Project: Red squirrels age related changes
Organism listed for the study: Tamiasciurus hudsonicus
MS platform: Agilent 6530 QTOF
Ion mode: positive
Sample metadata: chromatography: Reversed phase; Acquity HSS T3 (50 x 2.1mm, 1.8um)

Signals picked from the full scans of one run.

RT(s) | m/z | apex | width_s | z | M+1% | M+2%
1392 | 858.584 | 4.3e3 | 2 | - | - | -
1392 | 265.133 | 3.0e3 | 3 | - | - | -
1392 | 362.247 | 2.2e4 | 3 | 2 | 51 | -
1392 | 653.427 | 1.3e4 | 6 | 1 | 41 | 44
1392 | 397.294 | 8.2e3 | 5 | - | - | -
1392 | 513.371 | 4.3e3 | 3 | 2 | 63 | -
1392 | 332.117 | 4.1e3 | 3 | - | - | -
1393 | 167.108 | 2.1e4 | 3 | 2 | 21 | -
1393 | 263.237 | 2.1e4 | 3 | 1 | 20 | -
1393 | 299.258 | 1.0e4 | 6 | 1 | 23 | -
1393 | 317.247 | 6.4e3 | 3 | - | - | -
1393 | 646.428 | 6.1e3 | 10 | - | - | -
1393 | 187.622 | 5.7e3 | 3 | - | - | -
1393 | 245.226 | 5.5e3 | 3 | - | - | -
1393 | 503.407 | 5.4e3 | 4 | 1 | 47 | -
1393 | 370.354 | 4.0e3 | 7 | - | - | -
1393 | 477.392 | 3.0e3 | 7 | - | - | -
1393 | 523.431 | 8.1e3 | 6 | - | - | -
1393 | 517.386 | 6.8e3 | 4 | - | - | -
1393 | 505.423 | 3.5e3 | 21 | - | - | -
1394 | 575.467 | 1.5e4 | 11 | 1 | 42 | -
1394 | 731.477 | 1.2e4 | 4 | 1 | 49 | 54
1394 | 543.403 | 1.1e4 | 6 | - | - | -
1394 | 525.392 | 1.0e4 | 8 | 1 | 36 | 20
1394 | 519.238 | 1.0e4 | 11 | - | - | -
1394 | 635.456 | 9.6e3 | 6 | 1 | 48 | 26
1394 | 431.349 | 8.8e3 | 3 | - | - | -
1394 | 843.606 | 6.8e3 | 11 | - | - | -
1394 | 380.226 | 5.7e3 | 4 | - | - | -
1394 | 453.331 | 5.6e3 | 3 | - | - | -
1394 | 499.377 | 5.4e3 | 7 | 1 | 32 | -
1394 | 557.452 | 5.1e3 | 4 | 1 | 43 | 70
1394 | 633.447 | 5.0e3 | 5 | 1 | 51 | -
1394 | 411.252 | 3.7e3 | 4 | - | - | -
1394 | 541.381 | 3.4e3 | 6 | - | - | -
1394 | 615.458 | 1.3e4 | 4 | 1 | 40 | -
1394 | 607.497 | 1.0e4 | 3 | 1 | 44 | -
1394 | 713.503 | 1.0e4 | 4 | 1 | 50 | 24
1394 | 564.439 | 1.0e4 | 4 | 1 | 39 | -
1394 | 586.421 | 9.7e3 | 2 | - | - | -
1394 | 641.472 | 9.6e3 | 3 | 1 | 45 | 28
1394 | 571.432 | 8.5e3 | 10 | 1 | 41 | -
1394 | 587.427 | 7.1e3 | 3 | - | - | -
1394 | 772.550 | 7.0e3 | 9 | 1 | 47 | -
1394 | 467.206 | 6.6e3 | 5 | - | - | -
1394 | 421.252 | 6.0e3 | 4 | - | - | -
1394 | 880.564 | 5.6e3 | 4 | - | - | -
1394 | 639.450 | 5.2e3 | 5 | - | - | -
1394 | 408.251 | 4.7e3 | 4 | - | - | -
1394 | 444.255 | 4.3e3 | 3 | - | - | -
1394 | 475.365 | 4.2e3 | 9 | 1 | 49 | -
1394 | 857.538 | 4.1e3 | 4 | - | - | -
1394 | 473.359 | 3.8e3 | 6 | - | - | -
1394 | 858.564 | 3.7e3 | 7 | - | - | -
1394 | 569.417 | 3.7e3 | 5 | 1 | 48 | -
1394 | 849.663 | 3.6e3 | 4 | - | - | -
1394 | 899.712 | 3.6e3 | 9 | 1 | 60 | -
1394 | 891.700 | 3.4e3 | 9 | - | - | -
1394 | 841.585 | 3.3e3 | 5 | - | - | -
1394 | 909.765 | 3.1e3 | 10 | - | - | -
1394 | 629.467 | 3.0e3 | 3 | - | - | -
1394 | 575.287 | 3.0e3 | 7 | - | - | -
1394 | 863.645 | 3.0e3 | 3 | - | - | -
1394 | 882.746 | 3.0e3 | 11 | - | - | -
1395 | 364.253 | 1.9e4 | 4 | 1 | 28 | -
1395 | 817.560 | 1.7e4 | 3 | - | - | -
1395 | 382.226 | 1.4e4 | 4 | 1 | 24 | 43
1395 | 435.380 | 9.5e3 | 3 | - | - | -
1395 | 847.577 | 5.6e3 | 5 | - | - | -
1395 | 639.456 | 3.7e3 | 4 | - | - | -
1395 | 569.422 | 3.6e3 | 9 | 1 | 49 | -
1395 | 182.630 | 5.4e3 | 5 | - | - | -
1396 | 601.896 | 5.7e3 | 3 | 1 | 36 | -
1396 | 421.327 | 5.4e3 | 3 | - | - | -
1396 | 407.752 | 6.2e3 | 3 | - | - | -
1396 | 869.494 | 5.3e3 | 2 | - | - | -
1396 | 378.782 | 3.8e3 | 4 | - | - | -
1396 | 501.390 | 3.1e3 | 17 | - | - | -
1396 | 405.743 | 3.1e3 | 3 | - | - | -
1397 | 345.279 | 1.5e4 | 3 | 1 | 27 | -
1397 | 367.262 | 1.5e4 | 3 | - | - | -
1397 | 455.350 | 5.7e3 | 6 | 1 | 37 | -
1397 | 793.544 | 4.3e3 | 3 | 2 | 130 | -
1398 | 585.271 | 1.8e4 | 4 | 1 | 35 | -
1398 | 750.602 | 1.4e4 | 3 | 1 | 50 | -
1398 | 605.239 | 6.6e3 | 4 | 1 | 39 | -
1398 | 613.268 | 5.2e3 | 4 | - | - | -
1398 | 641.213 | 3.3e3 | 4 | - | - | -
1398 | 607.254 | 1.2e4 | 4 | 1 | 36 | -
1398 | 675.677 | 8.7e3 | 2 | 1 | 47 | -
1398 | 645.293 | 8.5e3 | 4 | 1 | 43 | -
1398 | 603.493 | 4.3e3 | 10 | - | - | -
1398 | 433.264 | 3.6e3 | 3 | 1 | 44 | -
1398 | 667.276 | 3.4e3 | 3 | - | - | -
1399 | 838.558 | 1.2e4 | 10 | 1 | 52 | -
1399 | 669.493 | 7.3e3 | 3 | 1 | 38 | -
1399 | 860.547 | 7.0e3 | 6 | 1 | 54 | -
1399 | 408.243 | 5.6e3 | 3 | - | - | -
1399 | 580.443 | 4.3e3 | 3 | - | - | -
1399 | 819.559 | 4.1e3 | 9 | - | - | -
1399 | 430.758 | 1.0e4 | 6 | 2 | 59 | -
1399 | 547.433 | 5.3e3 | 5 | 1 | 41 | -
1399 | 349.244 | 3.9e3 | 3 | - | - | -
1400 | 836.542 | 9.9e3 | 7 | 1 | 59 | -
1400 | 167.017 | 3.8e3 | 3 | - | - | -
1400 | 893.491 | 3.5e3 | 12 | 1 | 72 | -
1400 | 864.577 | 3.0e3 | 5 | - | - | -
1400 | 418.758 | 1.7e4 | 12 | 2 | 52 | -
1400 | 880.537 | 3.7e3 | 4 | 1 | 65 | -
1400 | 176.952 | 3.3e3 | 8 | - | - | -
1400 | 133.930 | 3.3e3 | 8 | - | - | -
1400 | 874.782 | 3.2e3 | 11 | - | - | -
1400 | 582.401 | 3.1e3 | 4 | 2 | 70 | -
1401 | 903.738 | 9.8e3 | 10 | - | - | -
1401 | 345.281 | 9.6e3 | 4 | - | - | -
1401 | 849.679 | 5.0e3 | 7 | - | - | -
1401 | 687.551 | 3.6e3 | 8 | - | - | -
1401 | 612.438 | 3.3e3 | 3 | - | - | -
1401 | 546.413 | 3.1e3 | 6 | - | - | -
1401 | 850.665 | 3.0e3 | 5 | - | - | -
1401 | 367.261 | 2.2e4 | 3 | 1 | 23 | -
1401 | 590.454 | 1.1e4 | 4 | - | - | -
1401 | 815.565 | 6.4e3 | 11 | - | - | -
1401 | 527.407 | 6.1e3 | 15 | 1 | 40 | -
1401 | 794.534 | 4.8e3 | 4 | 1 | 50 | -
1401 | 574.451 | 4.6e3 | 10 | - | - | -
1401 | 437.354 | 3.6e3 | 3 | - | - | -
1401 | 362.308 | 3.3e3 | 2 | - | - | -
1401 | 524.369 | 3.1e3 | 6 | - | - | -
1402 | 343.260 | 1.3e4 | 3 | 1 | 21 | -
1402 | 180.117 | 9.4e3 | 3 | - | - | -
1402 | 772.550 | 6.4e3 | 7 | - | - | -
1402 | 459.346 | 5.6e3 | 3 | 1 | 35 | -
1402 | 686.452 | 4.3e3 | 5 | 2 | 76 | -
1402 | 708.466 | 4.1e3 | 4 | 1 | 43 | -
1402 | 870.565 | 3.9e3 | 8 | - | - | -
1402 | 862.560 | 3.8e3 | 12 | 1 | 55 | -
1402 | 606.449 | 3.4e3 | 4 | - | - | -
1402 | 419.763 | 1.4e4 | 10 | 2 | 49 | -
1402 | 664.437 | 5.7e3 | 3 | 2 | 78 | -
1402 | 579.473 | 3.2e3 | 4 | - | - | -
1403 | 816.574 | 1.4e4 | 6 | - | - | -
1403 | 642.425 | 8.3e3 | 3 | 2 | 73 | -
1403 | 431.765 | 7.8e3 | 12 | - | - | -
1403 | 841.575 | 4.2e3 | 8 | 1 | 75 | -
1403 | 453.335 | 9.9e3 | 6 | 1 | 36 | 13
1403 | 620.910 | 6.8e3 | 3 | - | - | -
1403 | 391.788 | 4.2e3 | 3 | - | - | -
1403 | 420.763 | 3.1e3 | 6 | - | - | -
1403 | 617.929 | 3.0e3 | 3 | - | - | -
1404 | 369.352 | 1.9e4 | 13 | 1 | 30 | -
1404 | 758.569 | 1.1e4 | 4 | 1 | 46 | -
1404 | 290.237 | 1.1e4 | 3 | 2 | 36 | -
1404 | 271.262 | 1.0e4 | 3 | 1 | 19 | -
1404 | 155.110 | 8.9e3 | 4 | 2 | 20 | -
1404 | 598.900 | 7.9e3 | 3 | - | - | -
1404 | 695.509 | 7.8e3 | 4 | 1 | 45 | 21
1404 | 356.242 | 6.6e3 | 4 | 2 | 44 | -
1404 | 196.135 | 5.7e3 | 4 | 2 | 27 | -
1404 | 310.750 | 4.3e3 | 3 | 2 | 52 | -
1404 | 293.245 | 4.2e3 | 4 | - | - | -
1404 | 595.917 | 3.4e3 | 4 | - | - | -
1404 | 576.887 | 8.0e3 | 4 | - | - | -
1404 | 573.905 | 4.1e3 | 4 | - | - | -
1404 | 524.376 | 3.2e3 | 18 | - | - | -
1405 | 554.373 | 1.2e4 | 3 | 2 | 59 | -
1405 | 719.569 | 1.1e4 | 4 | 1 | 47 | -
1405 | 788.578 | 5.8e3 | 5 | 1 | 52 | -
1405 | 551.892 | 3.8e3 | 4 | - | - | -
1406 | 782.569 | 2.1e4 | 15 | 1 | 45 | -
1406 | 532.360 | 1.2e4 | 3 | 2 | 63 | -
1406 | 379.318 | 1.0e4 | 3 | - | - | -
1406 | 856.577 | 8.9e3 | 4 | 1 | 52 | 38
1406 | 834.590 | 6.3e3 | 3 | 1 | 52 | -
1406 | 997.701 | 5.1e3 | 3 | 1 | 61 | -
1406 | 810.572 | 3.8e3 | 8 | - | - | -
1406 | 764.543 | 3.1e3 | 14 | - | - | -
1406 | 510.347 | 1.4e4 | 3 | 1 | 20 | -
1406 | 603.482 | 7.1e3 | 3 | - | - | -
1406 | 836.557 | 6.6e3 | 6 | - | - | -
1406 | 589.446 | 6.0e3 | 7 | - | - | -
1406 | 953.682 | 5.5e3 | 3 | 1 | 57 | -
1406 | 746.517 | 4.5e3 | 7 | 1 | 57 | -
1406 | 507.866 | 4.3e3 | 4 | 2 | 65 | -
1406 | 611.428 | 3.9e3 | 5 | 2 | 52 | -
1406 | 545.423 | 3.3e3 | 8 | - | - | -
1407 | 573.450 | 1.2e4 | 9 | 1 | 44 | -
1407 | 488.835 | 7.3e3 | 3 | - | - | -
1407 | 589.442 | 6.6e3 | 7 | - | - | -
1407 | 909.655 | 5.9e3 | 3 | - | - | -
1407 | 828.573 | 3.7e3 | 4 | - | - | -
1407 | 485.854 | 3.7e3 | 3 | 2 | 63 | -
1407 | 653.474 | 6.3e3 | 13 | - | - | -
1407 | 850.642 | 5.4e3 | 3 | - | - | -
1407 | 872.577 | 3.4e3 | 8 | - | - | -
1407 | 493.212 | 3.3e3 | 13 | - | - | -
1408 | 865.628 | 5.4e3 | 4 | 1 | 70 | -
1408 | 444.306 | 5.3e3 | 3 | 2 | 53 | -
1408 | 427.748 | 5.0e3 | 10 | 2 | 61 | -
1408 | 428.750 | 3.3e3 | 10 | - | - | -
1408 | 851.665 | 3.2e3 | 4 | - | - | -
1408 | 878.517 | 3.0e3 | 14 | 1 | 77 | -
1408 | 579.467 | 4.5e3 | 4 | 1 | 53 | -
1408 | 683.515 | 3.8e3 | 2 | - | - | -
1409 | 661.529 | 1.5e4 | 4 | 1 | 43 | -
1409 | 760.584 | 5.9e3 | 4 | - | - | -
1409 | 777.570 | 5.7e3 | 4 | 1 | 54 | 22
1409 | 441.299 | 2.2e4 | 9 | 1 | 31 | -
1409 | 691.537 | 4.3e3 | 3 | - | - | -
1409 | 815.575 | 4.3e3 | 5 | - | - | -
1409 | 319.258 | 3.0e3 | 4 | - | - | -
1410 | 168.117 | 1.7e4 | 4 | - | - | -
1410 | 188.630 | 1.4e4 | 4 | - | - | -
1410 | 316.252 | 8.4e3 | 3 | - | - | -
1410 | 733.545 | 5.8e3 | 3 | 1 | 46 | 22
1410 | 722.516 | 5.2e3 | 10 | 1 | 64 | -
1410 | 301.142 | 3.8e3 | 6 | - | - | -
1410 | 689.526 | 4.9e3 | 4 | - | - | -
1410 | 812.589 | 4.0e3 | 18 | 1 | 59 | -
1411 | 808.585 | 1.5e4 | 15 | 1 | 49 | -
1411 | 860.609 | 7.5e3 | 4 | 1 | 51 | -
1411 | 699.543 | 6.3e3 | 6 | 1 | 42 | 46
1411 | 645.490 | 4.6e3 | 4 | - | - | -
1411 | 457.366 | 4.3e3 | 3 | - | - | -
1411 | 279.231 | 3.9e3 | 10 | - | - | -
1411 | 882.592 | 1.1e4 | 4 | 1 | 60 | -
1411 | 369.277 | 9.7e3 | 3 | - | - | -
1411 | 577.484 | 7.8e3 | 10 | 1 | 41 | -
1411 | 748.530 | 7.5e3 | 8 | 1 | 58 | -
1411 | 766.565 | 3.1e3 | 6 | 1 | 59 | -
1412 | 629.473 | 1.1e4 | 4 | 1 | 44 | 24
1412 | 347.294 | 6.9e3 | 4 | - | - | -
1412 | 553.427 | 5.1e3 | 10 | 1 | 41 | -
1412 | 654.478 | 3.1e3 | 12 | - | - | -
1412 | 601.480 | 1.1e4 | 11 | 1 | 34 | 26
1412 | 830.568 | 6.7e3 | 14 | 1 | 71 | -
1412 | 615.451 | 6.5e3 | 10 | 1 | 47 | -
1412 | 955.769 | 4.6e3 | 14 | 1 | 65 | -
1412 | 677.480 | 3.9e3 | 7 | 1 | 60 | -
1412 | 557.446 | 3.9e3 | 4 | - | - | -
1412 | 899.725 | 3.7e3 | 13 | 1 | 65 | -
1412 | 934.760 | 3.2e3 | 14 | - | - | -
1412 | 875.748 | 3.1e3 | 4 | - | - | -
1413 | 806.568 | 1.3e4 | 19 | 1 | 52 | -
1413 | 849.671 | 1.2e4 | 4 | 1 | 60 | -
1413 | 101.965 | 7.0e3 | 40 | - | - | -
1413 | 142.991 | 6.4e3 | 40 | - | - | -
1413 | 445.363 | 3.8e3 | 5 | - | - | -
1413 | 640.446 | 3.6e3 | 5 | 2 | 72 | -
1413 | 513.414 | 3.1e3 | 3 | - | - | -
1413 | 818.590 | 1.8e4 | 4 | 1 | 49 | -
1413 | 840.573 | 1.3e4 | 5 | 1 | 52 | -
1413 | 931.771 | 7.8e3 | 13 | 1 | 64 | 67
1413 | 907.766 | 7.5e3 | 13 | 1 | 61 | -
1413 | 909.778 | 4.8e3 | 13 | 1 | 64 | 39
1413 | 851.684 | 4.4e3 | 5 | - | - | -
1413 | 874.784 | 4.1e3 | 11 | - | - | -
1413 | 569.429 | 3.5e3 | 7 | - | - | -
1414 | 568.429 | 5.4e3 | 7 | - | - | -
1414 | 878.728 | 4.7e3 | 9 | - | - | -
1414 | 891.708 | 4.0e3 | 14 | - | - | -
1414 | 929.754 | 3.3e3 | 14 | 1 | 56 | -
1414 | 469.378 | 3.0e3 | 4 | - | - | -
1414 | 566.453 | 8.2e3 | 4 | 1 | 39 | -
1415 | 687.544 | 1.0e4 | 4 | 1 | 50 | 21
1415 | 717.554 | 7.9e3 | 4 | 1 | 47 | -
1415 | 709.527 | 3.2e3 | 5 | 1 | 56 | -
1415 | 739.534 | 3.1e3 | 4 | 1 | 59 | -
1415 | 188.979 | 3.0e3 | 22 | - | - | -
1415 | 421.279 | 1.4e4 | 4 | - | - | -
1415 | 897.515 | 7.1e3 | 3 | 1 | 61 | -
1415 | 579.450 | 4.2e3 | 6 | - | - | -
1415 | 821.569 | 4.1e3 | 3 | 2 | 53 | -
1415 | 506.363 | 4.1e3 | 6 | - | - | -
1415 | 892.562 | 3.8e3 | 3 | - | - | -
1415 | 856.579 | 3.5e3 | 3 | - | - | -
1415 | 904.522 | 3.4e3 | 3 | 1 | 73 | 79
1416 | 832.583 | 1.5e4 | 11 | 1 | 58 | 44
1416 | 805.578 | 7.2e3 | 3 | - | - | -
1416 | 421.768 | 6.3e3 | 4 | - | - | -
1416 | 884.540 | 3.4e3 | 4 | 1 | 60 | 84
1416 | 810.599 | 1.4e4 | 15 | 1 | 54 | -
1416 | 723.511 | 6.0e3 | 4 | 1 | 54 | -
1416 | 461.362 | 4.2e3 | 3 | 1 | 33 | -
1417 | 445.368 | 1.5e4 | 3 | 1 | 29 | 11
1417 | 182.969 | 6.4e3 | 30 | - | - | -
1417 | 725.548 | 3.4e3 | 5 | - | - | -
1417 | 876.640 | 3.1e3 | 4 | - | - | -
1417 | 592.471 | 1.4e4 | 3 | 1 | 46 | 12
1417 | 877.726 | 7.4e3 | 9 | - | - | -
1417 | 896.766 | 5.9e3 | 9 | 1 | 73 | -
1417 | 614.452 | 4.9e3 | 4 | - | - | -
1417 | 874.776 | 4.7e3 | 6 | - | - | -
1418 | 842.589 | 5.7e3 | 11 | 1 | 62 | -
1418 | 425.339 | 3.9e3 | 4 | - | - | -
1418 | 864.574 | 7.1e3 | 9 | - | - | -
1418 | 865.588 | 3.7e3 | 4 | - | - | -
1418 | 444.776 | 3.7e3 | 7 | 1 | 41 | -
1418 | 385.347 | 3.1e3 | 3 | - | - | -
1419 | 432.773 | 9.2e3 | 9 | 2 | 54 | -
1420 | 386.749 | 1.3e4 | 4 | 2 | 45 | -
1420 | 770.487 | 1.3e4 | 4 | 1 | 54 | 22
1420 | 694.516 | 1.0e4 | 3 | 2 | 85 | -
1420 | 366.236 | 9.6e3 | 4 | 2 | 48 | -
1420 | 387.748 | 6.7e3 | 4 | 2 | 43 | -
1420 | 759.501 | 5.2e3 | 3 | 1 | 64 | 33
1420 | 367.235 | 4.8e3 | 4 | 2 | 52 | -
1420 | 703.503 | 4.8e3 | 4 | 2 | 70 | -
1420 | 765.514 | 4.5e3 | 4 | - | - | -
1420 | 777.481 | 3.7e3 | 3 | - | - | -
1420 | 365.236 | 3.3e3 | 5 | - | - | -
1420 | 770.039 | 3.0e3 | 3 | - | - | -
1420 | 755.486 | 4.2e3 | 5 | - | - | -
1421 | 749.527 | 3.7e3 | 5 | - | - | -
1421 | 774.526 | 3.5e3 | 3 | - | - | -
1421 | 752.519 | 3.5e3 | 5 | 1 | 61 | -
1421 | 858.592 | 3.0e3 | 11 | - | - | -
1421 | 804.562 | 3.5e3 | 5 | - | - | -
1421 | 906.535 | 3.1e3 | 8 | 1 | 61 | -
1422 | 866.592 | 4.6e3 | 11 | 1 | 51 | 45
1422 | 750.518 | 4.1e3 | 6 | - | - | -
1422 | 630.462 | 4.0e3 | 4 | - | - | -
1422 | 899.731 | 3.1e3 | 3 | - | - | -
1423 | 679.502 | 9.7e3 | 4 | 1 | 42 | 15
1423 | 877.726 | 7.1e3 | 4 | 1 | 67 | -
1423 | 931.771 | 6.3e3 | 4 | 1 | 78 | -
1423 | 896.768 | 5.3e3 | 4 | 1 | 70 | -
1423 | 608.467 | 4.8e3 | 4 | - | - | -
1423 | 908.772 | 4.5e3 | 4 | - | - | -
1423 | 631.482 | 3.1e3 | 5 | - | - | -
1423 | 852.611 | 2.1e4 | 4 | 1 | 46 | 14
1423 | 678.510 | 1.1e4 | 3 | - | - | -
1423 | 433.781 | 6.3e3 | 3 | 2 | 61 | -
1423 | 700.494 | 6.0e3 | 3 | - | - | -
1423 | 874.776 | 4.7e3 | 4 | - | - | -
1423 | 812.608 | 4.4e3 | 12 | 1 | 39 | -
1423 | 891.708 | 4.2e3 | 3 | - | - | -
1423 | 955.772 | 4.0e3 | 4 | - | - | -
1423 | 844.593 | 4.0e3 | 6 | - | - | -
1423 | 185.988 | 3.8e3 | 40 | - | - | -
1424 | 874.594 | 1.9e4 | 4 | 1 | 52 | 19
1425 | 783.533 | 4.2e3 | 5 | - | - | -
1425 | 781.507 | 3.8e3 | 9 | - | - | -
1425 | 793.509 | 3.1e3 | 5 | - | - | -
1425 | 784.049 | 2.9e3 | 5 | - | - | -
1425 | 791.528 | 5.8e3 | 5 | - | - | -
1425 | 803.496 | 4.4e3 | 2 | - | - | -
1426 | 720.530 | 2.3e4 | 3 | 2 | 89 | -
1426 | 380.242 | 1.7e4 | 3 | 2 | 41 | -
1426 | 796.489 | 1.6e4 | 2 | - | - | -
1426 | 729.515 | 9.8e3 | 3 | 2 | 88 | -
1426 | 726.539 | 8.2e3 | 3 | 1 | 24 | -
1426 | 378.242 | 7.5e3 | 5 | 2 | 57 | -
1426 | 375.742 | 6.4e3 | 4 | 2 | 57 | -
1426 | 785.520 | 6.0e3 | 5 | - | - | -
1426 | 728.523 | 4.2e3 | 7 | 2 | 66 | -
1426 | 726.009 | 3.3e3 | 3 | 1 | 48 | -
1426 | 798.550 | 6.6e3 | 7 | 1 | 43 | 61
1426 | 739.515 | 3.1e3 | 4 | - | - | -
1427 | 784.560 | 3.5e3 | 4 | - | - | -
1427 | 801.559 | 5.4e3 | 5 | 1 | 43 | -
1428 | 864.605 | 6.5e3 | 4 | - | - | -
1428 | 450.790 | 5.6e3 | 4 | 2 | 55 | -
1428 | 774.563 | 2.0e4 | 4 | 1 | 51 | -
1428 | 721.581 | 9.6e3 | 3 | 1 | 49 | -
1428 | 743.568 | 5.0e3 | 4 | 1 | 49 | 22
1428 | 830.594 | 4.2e3 | 5 | - | - | -
1429 | 806.557 | 6.3e3 | 17 | - | - | -
1429 | 755.533 | 3.4e3 | 7 | - | - | -
1429 | 581.455 | 1.6e4 | 10 | 1 | 38 | 13
1429 | 704.528 | 1.5e4 | 3 | 1 | 48 | 13
1429 | 591.497 | 5.1e3 | 4 | 1 | 42 | -
1429 | 126.986 | 4.1e3 | 40 | - | - | -
1429 | 599.454 | 3.6e3 | 3 | 1 | 56 | -
1429 | 436.342 | 3.6e3 | 6 | - | - | -
1430 | 677.560 | 1.5e4 | 4 | 1 | 44 | -
1430 | 738.550 | 9.8e3 | 4 | 1 | 54 | -
1430 | 679.497 | 6.9e3 | 5 | 1 | 49 | -
1430 | 881.744 | 5.5e3 | 5 | - | - | -
1430 | 673.565 | 3.8e3 | 6 | - | - | -
1430 | 908.764 | 3.7e3 | 4 | - | - | -
1430 | 559.472 | 3.4e3 | 11 | 1 | 43 | -
1430 | 891.704 | 3.4e3 | 4 | - | - | -
1430 | 699.543 | 8.8e3 | 4 | 1 | 46 | -
1430 | 433.278 | 3.9e3 | 3 | - | - | -
1430 | 807.554 | 3.2e3 | 12 | - | - | -
1431 | 182.968 | 7.1e3 | 19 | - | - | -
1431 | 159.982 | 6.0e3 | 40 | - | - | -
1431 | 379.257 | 4.1e3 | 4 | 2 | 48 | -
1432 | 778.538 | 1.5e4 | 6 | 1 | 64 | -
1432 | 800.525 | 1.4e4 | 4 | 1 | 53 | -
1432 | 784.493 | 8.8e3 | 3 | 1 | 60 | 28
1432 | 393.758 | 7.1e3 | 4 | 2 | 46 | -
1432 | 373.243 | 5.4e3 | 5 | 2 | 55 | -
1432 | 714.542 | 3.9e3 | 4 | - | - | -
1432 | 708.533 | 3.6e3 | 4 | 2 | 89 | -
1432 | 719.571 | 1.6e4 | 4 | 1 | 45 | -
1432 | 741.552 | 9.4e3 | 4 | 1 | 49 | -
1432 | 769.510 | 3.8e3 | 3 | 1 | 68 | 58
1432 | 394.757 | 3.8e3 | 4 | 2 | 54 | -
